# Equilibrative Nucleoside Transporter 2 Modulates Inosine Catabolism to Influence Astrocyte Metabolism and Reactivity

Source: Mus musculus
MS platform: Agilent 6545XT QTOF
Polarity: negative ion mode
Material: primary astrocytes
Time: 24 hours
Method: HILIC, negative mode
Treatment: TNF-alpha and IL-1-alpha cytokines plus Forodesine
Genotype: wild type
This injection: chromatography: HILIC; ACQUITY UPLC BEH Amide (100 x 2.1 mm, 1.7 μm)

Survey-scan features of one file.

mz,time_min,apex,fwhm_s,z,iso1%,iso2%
344.0,9.71,3.1e2,12,-,-,-
489.4,9.72,3.5e2,6,-,-,-
301.0,9.76,3.4e2,2,-,-,-
237.6,9.76,3.0e2,4,-,-,-
62.0,9.78,3.0e2,4,-,-,-
80.9,9.78,2.8e2,6,-,-,-
120.0,9.78,2.8e2,8,-,-,-
208.0,9.80,2.6e2,6,-,-,-
467.2,9.81,3.2e2,5,-,-,-
233.0,9.81,3.1e2,4,-,-,-
489.4,9.81,2.7e2,5,-,-,-
617.1,9.81,2.6e2,6,-,-,-
301.0,9.89,2.6e2,5,-,-,-
199.0,9.94,2.9e2,6,-,-,-
83.0,9.96,3.2e2,8,-,-,-
467.1,9.99,2.9e2,6,-,-,-
344.0,10.00,3.6e2,6,-,-,-
455.9,10.02,2.5e2,4,-,-,-
80.9,10.08,3.5e2,5,-,-,-
301.0,10.08,3.0e2,15,-,-,-
66.0,10.10,3.3e2,8,-,-,-
208.0,10.12,3.1e2,6,-,-,-
281.1,10.14,2.6e2,10,-,-,-
281.5,10.14,3.1e2,7,-,-,-
463.0,10.15,3.7e2,11,-,-,-
469.1,10.15,3.4e2,14,-,-,-
469.4,10.18,2.5e2,5,-,-,-
198.0,10.19,2.7e2,5,-,-,-
381.7,10.22,2.9e2,5,-,-,-
116.9,10.22,2.8e2,10,-,-,-
484.4,10.25,2.2e2,2,-,-,-
468.7,10.30,3.1e2,5,-,-,-
97.0,10.33,3.6e2,4,-,-,-
489.7,10.34,3.0e2,7,-,-,-
116.9,10.35,3.2e2,6,-,-,-
272.1,10.40,3.5e2,9,-,-,-
83.0,10.41,3.1e2,5,-,-,-
237.6,10.42,3.2e2,3,-,-,-
489.7,10.46,3.2e2,4,-,-,-
85.0,10.48,3.0e2,3,-,-,-
199.0,10.49,3.6e2,10,-,-,-
62.0,10.53,2.9e2,14,-,-,-
281.1,10.54,3.4e2,6,-,-,-
372.1,10.54,3.0e2,5,-,-,-
237.6,10.57,3.1e2,10,-,-,-
608.1,10.61,3.4e2,10,-,-,-
312.1,10.61,3.3e2,6,-,-,-
468.7,10.63,2.8e2,2,-,-,-
469.4,10.63,2.8e2,3,-,-,-
489.1,10.66,3.2e2,9,-,-,-
281.5,10.66,2.7e2,5,-,-,-
456.0,10.67,3.1e2,10,-,-,-
550.1,10.68,3.2e2,4,-,-,-
467.2,10.68,3.3e2,2,-,-,-
451.6,10.68,3.2e2,5,-,-,-
85.0,10.69,3.6e2,6,-,-,-
66.0,10.71,3.4e2,37,-,-,-
456.0,10.71,3.1e2,4,-,-,-
312.0,10.71,3.1e2,7,-,-,-
281.1,10.73,3.0e2,2,-,-,-
445.1,10.73,2.9e2,4,-,-,-
62.0,10.73,3.6e2,8,-,-,-
281.5,10.74,3.6e2,12,-,-,-
463.4,10.75,3.1e2,3,-,-,-
272.1,10.78,3.2e2,9,-,-,-
471.4,10.78,3.5e2,6,-,-,-
456.0,10.78,3.1e2,4,-,-,-
116.9,10.78,2.8e2,11,-,-,-
608.1,10.80,3.1e2,5,-,-,-
469.4,10.82,2.8e2,4,-,-,-
490.1,10.83,2.8e2,3,-,-,-
281.1,10.83,2.7e2,7,-,-,-
111.0,10.85,3.4e2,13,-,-,-
467.3,10.85,3.1e2,2,-,-,-
372.1,10.86,3.3e2,25,-,-,-
221.0,10.87,3.1e2,4,-,-,-
623.1,10.87,2.8e2,6,-,-,-
347.1,10.88,3.4e2,10,-,-,-
116.9,10.88,2.7e2,3,-,-,-
469.4,10.91,3.2e2,3,-,-,-
373.1,10.91,3.1e2,8,-,-,-
456.0,10.93,3.4e2,7,-,-,-
463.4,10.93,3.0e2,6,-,-,-
66.0,10.95,3.2e2,15,-,-,-
490.1,10.98,2.7e2,4,-,-,-
489.1,11.00,3.7e2,10,-,-,-
462.5,11.01,2.9e2,4,-,-,-
404.1,11.01,2.5e2,3,-,-,-
272.1,11.03,3.6e2,6,-,-,-
282.7,11.03,2.9e2,3,-,-,-
301.0,11.04,3.3e2,5,-,-,-
490.1,11.08,3.1e2,4,-,-,-
85.0,11.08,2.9e2,10,-,-,-
198.0,11.08,2.5e2,3,-,-,-
137.9,11.08,2.3e2,4,-,-,-
469.4,11.09,3.5e2,4,-,-,-
116.9,11.09,2.8e2,14,-,-,-
345.0,11.09,2.7e2,4,-,-,-
404.1,11.11,3.6e2,4,-,-,-
221.0,11.12,2.7e2,4,-,-,-
